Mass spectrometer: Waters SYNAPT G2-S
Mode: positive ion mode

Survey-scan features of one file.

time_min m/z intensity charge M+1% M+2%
2.20 688.199 5.5e2 - - -
2.20 151.075 5.2e2 - - -
2.20 235.108 4.9e2 - - -
2.20 289.126 4.8e2 - - -
2.20 223.094 4.7e2 - - -
2.22 146.118 2.2e3 - - -
2.22 450.109 1.6e3 - - -
2.22 612.181 1.6e3 1 45 -
2.22 194.081 1.4e3 - - -
2.22 133.076 1.1e3 - - -
2.22 151.086 1.1e3 - - -
2.22 350.123 1.0e3 - - -
2.22 176.107 7.9e2 - - -
2.22 259.105 7.6e2 - - -
2.22 326.037 7.3e2 - - -
2.22 121.040 6.3e2 - - -
2.22 235.132 5.9e2 - - -
2.22 251.114 5.8e2 - - -
2.22 195.076 5.7e2 - - -
2.24 202.107 1.8e3 - - -
2.24 120.044 1.3e3 - - -
2.24 167.069 1.3e3 - - -
2.24 255.065 1.2e3 - - -
2.24 250.143 8.8e2 - - -
2.24 298.201 8.7e2 - - -
2.24 110.035 8.0e2 - - -
2.24 188.092 8.0e2 - - -
2.24 416.263 7.5e2 - - -
2.24 230.102 6.4e2 - - -
2.24 165.055 5.3e2 - - -
2.24 303.130 4.8e2 - - -
2.24 221.094 4.7e2 - - -
2.24 217.122 4.6e2 - - -
2.25 152.070 2.2e3 - - -
2.25 208.071 1.7e3 - - -
2.25 226.143 1.6e3 - - -
2.25 224.128 1.0e3 - - -
2.25 489.100 1.0e3 - - -
2.25 100.076 8.1e2 - - -
2.25 158.060 7.8e2 - - -
2.25 105.069 7.7e2 - - -
2.25 194.117 7.4e2 - - -
2.25 229.097 7.1e2 - - -
2.25 112.075 6.8e2 - - -
2.25 164.038 6.2e2 - - -
2.25 230.080 5.9e2 - - -
2.25 261.088 5.4e2 - - -
2.25 243.086 5.2e2 - - -
2.25 272.112 5.1e2 - - -
2.27 152.057 2.5e3 - - -
2.27 162.055 2.5e3 1 20 -
2.27 233.092 2.1e3 1 19 -
2.27 190.062 2.0e3 - - -
2.27 122.024 1.8e3 - - -
2.27 187.180 1.5e3 - - -
2.27 133.064 1.4e3 - - -
2.27 437.163 1.3e3 - - -
2.27 209.092 1.2e3 - - -
2.27 205.098 9.3e2 - - -
2.27 128.070 8.6e2 - - -
2.27 242.138 7.6e2 - - -
2.27 149.096 7.3e2 - - -
2.27 442.119 6.9e2 - - -
2.27 115.075 6.9e2 - - -
2.27 143.118 6.5e2 - - -
2.27 388.393 6.4e2 - - -
2.27 228.123 6.3e2 - - -
2.27 281.148 6.2e2 - - -
2.27 198.112 6.2e2 - - -
2.27 187.109 5.7e2 - - -
2.27 762.218 5.5e2 - - -
2.27 255.102 5.3e2 - - -
2.27 281.051 5.3e2 - - -
2.27 269.113 5.1e2 - - -
2.27 123.117 4.9e2 - - -
2.29 190.123 2.2e3 1 21 -
2.29 232.154 2.1e3 - - -
2.29 130.086 1.9e3 - - -
2.29 301.139 1.8e3 1 27 -
2.29 212.091 1.4e3 - - -
2.29 257.095 1.2e3 - - -
2.29 191.081 1.1e3 - - -
2.29 137.060 1.1e3 - - -
2.29 221.080 8.0e2 - - -
2.29 272.095 7.9e2 - - -
2.29 267.135 7.0e2 - - -
2.29 365.102 6.2e2 - - -
2.29 287.145 5.6e2 - - -
2.29 339.075 4.6e2 - - -
2.29 163.112 4.6e2 - - -
2.31 136.076 1.3e3 - - -
2.31 239.105 8.2e2 - - -
2.31 258.098 5.8e2 - - -
2.31 312.131 5.8e2 - - -
2.31 387.200 5.4e2 - - -
2.31 191.143 4.5e2 - - -
2.32 226.038 1.7e3 - - -
2.32 314.092 1.2e3 - - -
2.32 174.055 1.1e3 - - -
2.32 160.042 9.1e2 - - -
2.32 164.107 7.0e2 - - -
2.32 267.079 5.5e2 - - -
2.34 283.128 1.7e3 - - -
2.34 198.043 9.0e2 - - -
2.34 142.123 5.7e2 - - -
2.34 299.160 5.5e2 - - -
2.34 136.039 5.5e2 - - -
2.34 146.081 4.9e2 - - -
2.34 655.163 4.8e2 - - -
2.34 356.242 4.8e2 - - -
2.36 274.079 2.7e3 - - -
2.36 308.104 1.5e3 - - -
2.36 132.053 8.6e2 - - -
2.36 186.058 8.1e2 - - -
2.36 208.064 6.8e2 - - -
2.36 127.061 6.0e2 - - -
2.36 183.068 4.9e2 - - -
2.36 254.102 4.9e2 - - -
2.36 451.112 4.7e2 - - -
2.37 686.200 2.2e3 - - -
2.37 113.023 1.9e3 - - -
2.37 218.138 1.7e3 - - -
2.37 154.086 1.3e3 - - -
2.37 204.068 1.0e3 - - -
2.37 181.033 9.6e2 - - -
2.37 355.049 8.5e2 - - -
2.37 202.097 4.9e2 - - -
2.37 238.144 4.7e2 - - -
2.39 206.081 2.3e3 - - -
2.39 761.219 1.2e3 - - -
2.39 190.143 5.7e2 - - -
2.39 134.071 5.3e2 - - -
2.39 226.107 5.1e2 - - -
2.39 126.091 4.8e2 - - -
2.39 111.044 4.7e2 - - -
2.41 394.148 1.0e3 - - -
2.41 167.077 8.3e2 - - -
2.41 257.030 6.8e2 - - -
2.41 140.107 6.5e2 - - -
2.41 223.108 5.2e2 - - -
2.43 137.071 1.4e3 - - -
2.43 364.125 8.9e2 - - -
2.43 164.070 6.4e2 - - -
2.43 118.123 5.5e2 - - -
2.43 110.060 4.7e2 - - -
2.43 240.103 4.7e2 - - -
2.45 282.132 1.8e3 - - -
2.45 147.092 6.8e2 - - -
2.47 186.112 1.0e3 - - -
2.47 210.149 7.3e2 - - -
2.47 712.704 6.3e2 - - -
2.47 300.143 6.2e2 - - -
2.47 272.093 5.6e2 - - -
2.49 633.181 2.5e3 - - -
2.49 720.715 1.0e3 - - -
2.49 275.078 8.5e2 - - -
2.49 368.169 7.1e2 - - -
2.49 245.093 5.3e2 - - -
2.49 190.133 4.9e2 - - -
2.51 160.076 2.3e3 - - -
2.51 799.738 1.6e3 2 53 -
2.51 791.225 1.5e3 - - -
2.51 186.075 1.1e3 - - -
2.51 835.246 6.6e2 - - -
2.51 641.694 5.7e2 - - -
2.51 326.075 4.7e2 - - -
2.51 633.678 4.6e2 - - -
2.52 712.202 7.2e2 - - -
2.52 791.724 6.8e2 - - -
2.52 168.033 5.4e2 - - -
2.54 179.034 7.6e2 - - -
2.54 634.184 6.0e2 - - -
2.54 154.097 5.1e2 - - -
2.57 162.091 7.8e2 - - -
2.57 270.095 7.3e2 - - -
2.57 800.235 6.1e2 - - -
2.57 493.279 5.6e2 1 39 -
2.57 119.085 4.6e2 - - -
2.59 833.240 2.2e3 1 83 51
2.59 239.139 1.5e3 - - -
2.59 212.128 5.3e2 - - -
2.61 832.239 2.6e3 - - -
2.61 134.096 1.6e3 - - -
2.61 230.138 1.1e3 - - -
2.61 729.730 7.9e2 - - -
2.63 760.218 2.5e3 - - -
2.63 179.118 1.5e3 - - -
2.63 161.136 9.6e2 - - -
2.63 240.101 6.3e2 - - -
2.63 493.168 6.0e2 - - -
2.63 173.165 5.5e2 - - -
2.63 721.214 5.4e2 - - -
2.64 808.250 2.2e3 2 51 -
2.64 207.113 7.8e2 - - -
2.64 190.107 5.1e2 - - -
2.66 687.199 1.2e3 - - -
2.66 191.118 1.2e3 1 23 -
2.66 172.097 1.1e3 - - -
2.66 238.144 6.2e2 - - -
2.68 251.139 2.0e3 - - -
2.68 178.088 9.1e2 - - -
2.68 835.249 8.4e2 - - -
2.68 309.145 7.4e2 - - -
2.69 492.164 2.5e3 - - -
2.69 175.123 2.5e3 - - -
2.69 650.207 2.1e3 1 26 -
2.69 192.102 1.8e3 1 21 -
2.69 729.229 1.5e3 1 28 -
2.69 234.149 1.1e3 - - -
2.69 148.112 1.1e3 - - -
2.69 128.071 8.8e2 - - -
2.69 261.123 5.6e2 - - -
2.69 809.251 5.4e2 - - -
2.69 101.059 5.0e2 - - -
2.72 255.133 9.6e2 - - -
2.72 233.128 6.0e2 - - -
2.72 197.007 5.7e2 - - -
2.74 116.046 1.2e3 - - -
2.76 185.071 1.4e3 - - -
2.76 209.118 1.0e3 - - -
2.76 227.127 9.3e2 - - -
2.76 149.096 8.8e2 - - -
2.76 191.106 8.2e2 - - -
2.77 237.123 2.2e3 - - -
2.77 147.060 6.2e2 - - -
2.79 126.022 1.8e3 - - -
2.79 487.062 1.6e3 - - -
2.79 177.054 1.2e3 - - -
2.79 367.158 6.7e2 - - -
2.79 146.096 6.3e2 - - -
2.79 181.122 5.7e2 - - -
2.79 223.143 4.6e2 - - -
2.81 179.070 7.2e2 - - -
2.81 280.136 5.8e2 - - -
2.81 229.082 5.3e2 - - -
2.81 178.055 4.9e2 - - -
2.83 126.066 2.3e3 - - -
2.83 219.113 1.2e3 - - -
2.83 149.107 8.1e2 - - -
2.83 106.029 8.0e2 - - -
2.83 175.071 7.9e2 - - -
2.83 287.091 7.8e2 - - -
2.83 359.123 6.6e2 - - -
2.83 331.133 5.7e2 - - -
2.83 149.132 4.7e2 - - -
2.83 319.125 4.6e2 - - -
2.84 252.159 2.7e3 1 21 -
2.84 177.127 1.3e3 - - -
2.86 177.102 2.2e3 1 17 -
2.86 126.055 1.8e3 - - -
2.86 367.154 6.4e2 - - -
2.86 224.129 6.1e2 - - -
2.86 135.117 5.4e2 - - -
2.88 450.112 1.2e3 - - -
2.88 471.556 1.0e3 - - -
2.88 195.113 9.2e2 - - -
2.89 122.060 9.1e2 - - -
2.89 132.101 6.4e2 - - -
2.89 283.049 6.4e2 - - -
2.89 132.138 5.1e2 - - -
2.91 760.220 2.0e3 - - -
2.91 208.097 1.7e3 - - -
2.91 715.059 9.6e2 - - -
2.91 108.045 7.3e2 - - -
2.91 761.211 5.8e2 - - -
2.91 739.564 4.6e2 - - -
2.93 606.060 2.0e3 - - -
2.93 400.269 5.1e2 - - -
2.95 233.092 2.5e3 1 18 -
2.95 135.055 2.1e3 - - -
2.95 181.061 1.9e3 - - -
2.96 555.054 7.2e2 - - -
2.96 158.060 7.0e2 - - -
2.96 461.105 6.2e2 - - -
2.99 450.046 1.0e3 - - -
2.99 817.075 6.6e2 - - -
2.99 418.552 6.0e2 - - -
2.99 821.733 5.8e2 - - -
2.99 362.372 5.1e2 - - -
3.01 336.053 1.6e3 - - -
3.01 605.061 1.6e3 - - -
3.01 186.113 7.2e2 - - -
3.01 339.047 7.0e2 - - -
3.01 687.194 6.3e2 - - -
3.01 556.052 6.3e2 - - -
3.01 311.548 5.5e2 - - -
3.03 216.123 1.3e3 - - -
3.03 609.056 1.2e3 - - -
3.03 140.107 7.8e2 - - -
3.03 498.057 6.5e2 - - -
3.03 312.547 6.2e2 - - -
3.03 730.732 4.8e2 - - -
3.03 820.400 4.7e2 - - -
3.04 150.077 1.9e3 - - -
3.04 393.050 1.6e3 - - -
3.04 712.066 1.2e3 - - -
3.04 342.043 1.0e3 - - -
3.04 470.556 8.9e2 - - -
3.04 389.056 7.2e2 - - -
3.04 717.056 6.2e2 - - -
3.04 823.067 5.5e2 - - -
3.06 177.044 1.2e3 - - -
3.06 442.058 1.2e3 - - -
3.06 821.068 1.1e3 - - -
3.06 551.060 1.0e3 - - -
3.06 819.070 9.7e2 - - -
3.06 337.050 6.7e2 - - -
3.06 313.544 5.3e2 - - -
3.06 731.398 5.0e2 - - -
3.06 419.552 5.0e2 - - -
3.08 711.067 1.1e3 - - -
3.08 472.554 1.1e3 - - -
3.08 495.062 8.2e2 - - -
3.09 497.059 2.4e3 - - -
3.09 443.056 4.7e2 - - -
3.11 607.058 1.9e3 - - -
3.11 553.056 1.5e3 - - -
3.11 554.055 1.3e3 - - -
3.11 604.062 1.1e3 - - -
3.11 473.552 1.0e3 - - -
3.11 285.046 8.5e2 - - -
3.11 474.551 8.0e2 - - -
3.11 550.061 7.5e2 - - -
3.11 326.196 5.2e2 - - -
3.13 391.053 1.8e3 - - -
3.13 713.064 1.7e3 1 64 75
3.13 552.059 1.5e3 - - -
3.13 608.057 1.4e3 - - -
3.13 179.039 1.0e3 - - -
3.13 610.055 4.9e2 - - -
3.15 503.049 1.1e3 - - -
3.15 714.061 1.1e3 - - -
3.15 395.046 7.5e2 - - -
3.15 603.065 6.4e2 - - -
3.15 660.064 4.8e2 - - -
3.16 834.246 1.1e3 - - -
3.16 342.046 7.4e2 - - -
3.16 287.043 6.1e2 - - -
3.18 218.102 6.1e2 - - -
3.20 316.211 2.5e3 - - -
3.21 245.113 2.5e3 - - -
3.21 179.070 1.6e3 - - -
3.21 137.060 1.1e3 - - -
3.21 205.097 8.8e2 - - -
3.21 196.097 8.6e2 - - -
3.21 269.095 8.0e2 - - -
3.21 114.055 7.7e2 - - -
3.21 226.144 7.6e2 - - -
3.21 164.071 7.5e2 - - -
3.21 294.180 6.0e2 - - -
3.21 221.129 5.3e2 - - -
3.21 234.134 4.8e2 - - -
3.23 146.060 2.2e3 1 12 -
3.23 178.053 1.4e3 - - -
3.23 172.097 1.3e3 - - -
3.23 209.128 8.8e2 - - -
3.23 164.037 7.3e2 - - -
3.23 217.097 7.1e2 - - -
3.23 182.081 6.1e2 - - -
3.23 240.086 5.8e2 - - -
3.23 160.042 5.3e2 - - -
3.23 178.098 4.7e2 - - -
3.26 489.102 2.6e3 - - -
3.26 239.139 1.5e3 - - -
3.26 310.165 1.2e3 - - -
3.26 290.149 9.1e2 - - -
3.26 182.048 9.1e2 - - -
3.26 191.081 7.8e2 - - -
3.26 187.108 6.1e2 - - -
3.26 184.096 5.7e2 - - -
3.26 211.109 5.0e2 - - -
3.26 194.081 4.6e2 - - -
3.28 313.070 2.2e3 1 26 -
3.28 283.111 1.6e3 1 23 -
3.28 255.133 1.6e3 - - -
3.28 177.055 1.5e3 - - -
3.28 150.092 1.0e3 - - -
3.28 145.029 7.8e2 - - -
3.28 126.091 7.4e2 - - -
3.28 269.150 7.2e2 - - -
3.28 261.092 7.0e2 - - -
3.28 128.071 6.2e2 - - -
3.28 350.123 6.1e2 - - -
3.28 250.144 5.6e2 - - -
3.28 168.066 5.4e2 - - -
3.28 214.087 4.6e2 - - -
3.29 187.123 2.4e3 1 17 -
3.29 266.138 1.9e3 - - -
3.29 231.113 8.2e2 - - -
3.29 160.076 7.2e2 - - -
3.29 194.117 6.5e2 - - -
3.29 256.154 5.9e2 - - -
3.29 244.102 5.7e2 - - -
3.29 283.165 4.9e2 - - -
3.31 317.215 5.3e2 - - -
3.31 152.107 5.3e2 - - -
3.31 688.199 4.8e2 - - -
3.31 302.196 4.7e2 - - -
3.33 146.096 1.2e3 - - -
3.33 206.045 1.2e3 - - -
